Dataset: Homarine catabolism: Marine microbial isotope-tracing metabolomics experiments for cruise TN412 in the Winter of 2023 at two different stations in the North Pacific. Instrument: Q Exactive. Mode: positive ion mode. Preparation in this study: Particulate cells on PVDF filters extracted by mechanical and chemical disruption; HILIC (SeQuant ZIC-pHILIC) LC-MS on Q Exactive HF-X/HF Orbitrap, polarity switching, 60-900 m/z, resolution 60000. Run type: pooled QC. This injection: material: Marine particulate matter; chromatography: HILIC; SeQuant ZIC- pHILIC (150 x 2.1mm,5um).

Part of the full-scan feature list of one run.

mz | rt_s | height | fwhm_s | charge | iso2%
124.087 | 582 | 5.0e5 | 13 | - | -
137.082 | 582 | 4.7e5 | 6 | - | -
140.082 | 582 | 3.9e5 | 4 | - | -
122.072 | 582 | 3.2e5 | 4 | - | -
116.071 | 583 | 1.1e7 | 12 | 1 | -
117.074 | 583 | 5.8e5 | 12 | - | -
366.051 | 583 | 3.2e5 | 14 | 1 | -
141.051 | 584 | 4.0e5 | 30 | 1 | -
128.954 | 585 | 4.2e5 | 17 | - | -
94.046 | 586 | 3.1e5 | 8 | - | -
62.061 | 587 | 4.8e5 | 23 | - | -
125.038 | 587 | 3.9e5 | 57 | - | -
82.014 | 587 | 3.0e5 | 57 | - | -
367.094 | 588 | 4.7e5 | 34 | - | -
123.041 | 589 | 2.5e6 | 95 | - | -
164.067 | 589 | 7.1e5 | 91 | - | -
141.051 | 589 | 4.2e5 | 29 | - | -
86.061 | 590 | 3.3e5 | 30 | - | -
198.089 | 591 | 1.4e6 | 13 | 1 | -
124.041 | 591 | 3.1e5 | 33 | - | -
164.092 | 593 | 1.3e6 | 14 | 1 | -
152.071 | 594 | 7.5e5 | 12 | 1 | 15
182.094 | 600 | 6.3e5 | 13 | 1 | -
416.178 | 600 | 4.6e5 | 17 | - | -
250.988 | 602 | 9.2e6 | 451 | - | -
268.014 | 602 | 6.3e5 | 35 | - | -
73.077 | 603 | 1.1e6 | 4 | - | -
98.072 | 603 | 1.0e6 | 4 | - | -
101.071 | 603 | 6.4e5 | 4 | - | -
112.087 | 603 | 6.0e5 | 4 | - | -
83.061 | 603 | 5.2e5 | 25 | - | -
97.077 | 603 | 3.8e5 | 4 | - | -
140.082 | 603 | 3.0e5 | 5 | - | -
277.090 | 604 | 6.2e5 | 11 | 1 | -
132.102 | 606 | 9.1e7 | 13 | 1 | -
143.082 | 606 | 3.8e6 | 11 | 1 | 2
166.086 | 606 | 6.5e5 | 11 | 1 | -
133.099 | 606 | 6.1e5 | 12 | 1 | -
212.095 | 609 | 1.7e7 | 246 | - | -
272.134 | 609 | 3.2e5 | 11 | - | -
182.081 | 610 | 3.8e5 | 18 | 1 | -
94.046 | 611 | 3.9e5 | 22 | - | -
160.097 | 613 | 6.2e5 | 13 | 1 | -
246.097 | 613 | 3.0e6 | 11 | 1 | 2
213.099 | 615 | 1.3e6 | 182 | - | -
176.128 | 616 | 4.7e5 | 14 | 1 | -
94.046 | 617 | 4.0e5 | 12 | - | -
162.113 | 623 | 5.2e6 | 17 | 1 | 1
135.048 | 624 | 2.4e7 | 12 | 1 | 5
179.074 | 624 | 8.2e5 | 13 | - | -
145.061 | 625 | 3.1e6 | 9 | 1 | -
134.081 | 625 | 2.1e6 | 9 | 1 | -
92.037 | 627 | 6.6e5 | 59 | - | -
160.133 | 627 | 3.5e5 | 12 | 1 | -
146.118 | 628 | 4.7e6 | 12 | 1 | -
271.129 | 628 | 7.7e5 | 15 | - | -
129.066 | 633 | 2.5e6 | 12 | 1 | -
83.061 | 634 | 6.2e5 | 42 | - | -
236.149 | 636 | 2.0e7 | 11 | 1 | 1
166.053 | 637 | 3.3e5 | 10 | - | -
98.072 | 639 | 5.7e5 | 4 | - | -
112.087 | 639 | 5.2e5 | 5 | - | -
97.077 | 639 | 3.7e5 | 4 | - | -
110.072 | 639 | 3.6e5 | 4 | - | -
137.082 | 639 | 2.9e5 | 8 | - | -
74.097 | 642 | 6.1e5 | 19 | - | -
94.046 | 643 | 4.2e5 | 29 | - | -
272.134 | 648 | 1.9e6 | 13 | 1 | 2
329.134 | 648 | 1.0e6 | 11 | 1 | 4
255.108 | 649 | 1.1e6 | 12 | 1 | -
97.029 | 649 | 3.0e5 | 13 | - | -
156.033 | 650 | 5.0e5 | 13 | - | -
266.160 | 651 | 5.7e5 | 11 | 1 | -
159.077 | 653 | 4.4e5 | 11 | 1 | -
73.077 | 654 | 6.7e5 | 4 | - | -
132.102 | 654 | 5.2e5 | 4 | - | -
98.072 | 654 | 4.1e5 | 4 | - | -
101.071 | 654 | 3.4e5 | 4 | - | -
112.087 | 654 | 3.3e5 | 5 | - | -
190.107 | 655 | 1.5e6 | 10 | 1 | -
74.097 | 656 | 4.9e5 | 13 | - | -
90.056 | 657 | 3.6e5 | 9 | - | -
247.058 | 659 | 4.0e6 | 9 | 1 | 2
98.985 | 659 | 8.4e5 | 8 | - | -
104.071 | 660 | 3.4e5 | 18 | - | -
169.093 | 661 | 1.0e6 | 8 | - | -
168.090 | 661 | 3.0e5 | 8 | - | -
195.069 | 662 | 3.1e5 | 11 | 1 | -
176.128 | 663 | 1.6e6 | 10 | 1 | -
554.058 | 663 | 7.4e5 | 25 | 1 | -
710.071 | 663 | 4.6e5 | 29 | - | -
550.063 | 663 | 3.2e5 | 28 | - | -
718.059 | 663 | 3.0e5 | 24 | - | -
179.041 | 667 | 7.9e5 | 32 | - | -
177.044 | 667 | 7.6e5 | 30 | - | -
605.063 | 667 | 3.6e5 | 28 | 1 | 100
347.145 | 668 | 5.2e5 | 12 | 1 | -
283.050 | 668 | 3.3e5 | 30 | - | -
713.067 | 669 | 8.8e6 | 34 | 1 | 78
711.070 | 669 | 7.2e6 | 34 | 1 | -
717.061 | 669 | 3.9e6 | 34 | - | -
709.073 | 669 | 3.4e6 | 35 | - | -
338.050 | 669 | 1.5e6 | 34 | - | -
340.047 | 669 | 1.2e6 | 34 | - | -
446.054 | 669 | 1.1e6 | 30 | 1 | 65
499.057 | 669 | 1.0e6 | 29 | 1 | 69
444.057 | 669 | 9.3e5 | 33 | - | -
553.059 | 669 | 8.7e5 | 23 | - | -
707.076 | 669 | 8.4e5 | 34 | 1 | -
497.060 | 669 | 7.7e5 | 33 | 1 | -
551.062 | 669 | 6.1e5 | 24 | - | -
285.047 | 669 | 5.8e5 | 33 | - | -
342.044 | 669 | 5.4e5 | 34 | - | -
391.053 | 669 | 5.3e5 | 29 | - | -
393.051 | 669 | 5.0e5 | 30 | - | -
442.060 | 669 | 3.7e5 | 29 | - | -
287.044 | 669 | 3.4e5 | 33 | - | -
556.055 | 669 | 3.1e5 | 24 | 1 | -
192.123 | 670 | 6.4e5 | 13 | - | -
721.056 | 670 | 5.1e5 | 34 | 1 | 23
719.058 | 671 | 1.6e6 | 30 | - | -
552.061 | 671 | 8.4e5 | 28 | - | -
336.053 | 671 | 7.3e5 | 34 | - | -
503.051 | 671 | 3.4e5 | 29 | - | -
152.983 | 672 | 4.3e5 | 45 | 1 | 77
176.092 | 673 | 1.0e6 | 12 | 1 | 6
181.109 | 673 | 6.4e5 | 10 | - | -
120.066 | 675 | 5.0e5 | 7 | - | -
194.010 | 675 | 3.5e5 | 52 | - | -
252.144 | 676 | 3.9e7 | 11 | 1 | 1
141.006 | 676 | 5.6e5 | 14 | 1 | 42
182.033 | 676 | 5.6e5 | 13 | 1 | 41
74.097 | 677 | 6.8e5 | 12 | - | -
190.107 | 678 | 7.8e5 | 10 | 1 | -
338.342 | 678 | 5.9e5 | 174 | - | -
73.077 | 678 | 3.6e5 | 4 | - | -
296.046 | 680 | 5.0e5 | 216 | - | -
193.053 | 683 | 4.0e6 | 10 | 1 | 5
100.025 | 684 | 4.5e5 | 19 | - | -
179.074 | 687 | 1.0e7 | 10 | 1 | 4
62.061 | 687 | 5.5e5 | 19 | - | -
92.037 | 687 | 5.0e5 | 33 | - | -
110.072 | 687 | 3.0e5 | 23 | - | -
117.055 | 688 | 9.3e5 | 10 | 1 | -
156.077 | 688 | 7.2e5 | 20 | 1 | -
245.113 | 690 | 1.1e7 | 12 | 1 | 1
126.022 | 690 | 1.7e6 | 10 | 1 | 4
269.105 | 690 | 6.9e5 | 11 | 1 | -
139.018 | 690 | 6.2e5 | 25 | - | -
239.139 | 691 | 3.0e5 | 175 | - | -
90.055 | 693 | 2.9e6 | 9 | 1 | -
206.102 | 693 | 1.5e6 | 11 | 1 | -
130.047 | 693 | 3.4e5 | 10 | - | -
114.092 | 694 | 4.5e5 | 67 | - | -
132.077 | 697 | 3.4e6 | 10 | 1 | 2
104.107 | 697 | 1.0e6 | 10 | 1 | -
100.025 | 697 | 4.8e5 | 7 | - | -
258.110 | 698 | 3.6e7 | 10 | 1 | 1
280.092 | 698 | 9.7e5 | 8 | 1 | -
90.092 | 698 | 5.2e5 | 22 | - | -
234.077 | 699 | 9.0e5 | 13 | 1 | 10
336.087 | 699 | 3.3e5 | 9 | - | -
203.053 | 700 | 1.2e6 | 16 | 1 | -
303.119 | 700 | 8.8e5 | 11 | 1 | -
309.041 | 700 | 3.7e5 | 101 | - | -
209.048 | 701 | 7.6e6 | 10 | 1 | 4
94.046 | 702 | 5.2e5 | 51 | - | -
62.061 | 704 | 6.2e5 | 63 | 1 | -
120.066 | 706 | 3.4e5 | 11 | - | -
94.046 | 708 | 5.2e5 | 6 | - | -
367.094 | 709 | 1.1e6 | 150 | 1 | -
282.118 | 709 | 1.1e6 | 10 | 1 | -
84.045 | 710 | 1.2e6 | 11 | 1 | -
148.074 | 710 | 7.1e5 | 10 | 1 | 3
147.076 | 711 | 7.8e6 | 10 | 1 | 1
275.071 | 711 | 5.6e6 | 10 | 1 | 4
130.050 | 711 | 4.8e6 | 10 | 1 | 1
286.113 | 711 | 8.9e5 | 10 | 1 | -
291.069 | 711 | 4.3e5 | 11 | 1 | -
139.015 | 712 | 3.7e5 | 10 | - | -
333.129 | 714 | 6.7e6 | 11 | 1 | 2
133.061 | 716 | 4.0e5 | 11 | - | -
92.037 | 717 | 4.7e5 | 129 | - | -
61.040 | 727 | 2.9e5 | 25 | - | -
149.023 | 730 | 3.3e5 | 90 | - | -
83.061 | 731 | 6.7e5 | 76 | - | -
94.046 | 731 | 5.9e5 | 24 | - | -
74.097 | 732 | 1.1e6 | 75 | - | -
148.061 | 733 | 1.3e6 | 10 | 1 | -
90.056 | 733 | 8.0e5 | 9 | 1 | -
365.106 | 733 | 3.8e5 | 15 | 1 | -
114.092 | 734 | 4.8e5 | 38 | - | -
106.050 | 737 | 5.7e5 | 9 | 1 | -
86.061 | 738 | 4.0e5 | 11 | 1 | -
104.071 | 739 | 2.4e6 | 15 | 1 | -
216.063 | 744 | 4.4e5 | 11 | 1 | -
76.040 | 744 | 7.5e5 | 9 | - | -
94.046 | 746 | 6.0e5 | 12 | - | -
175.071 | 748 | 4.9e5 | 10 | 1 | -
100.025 | 750 | 6.0e5 | 75 | - | -
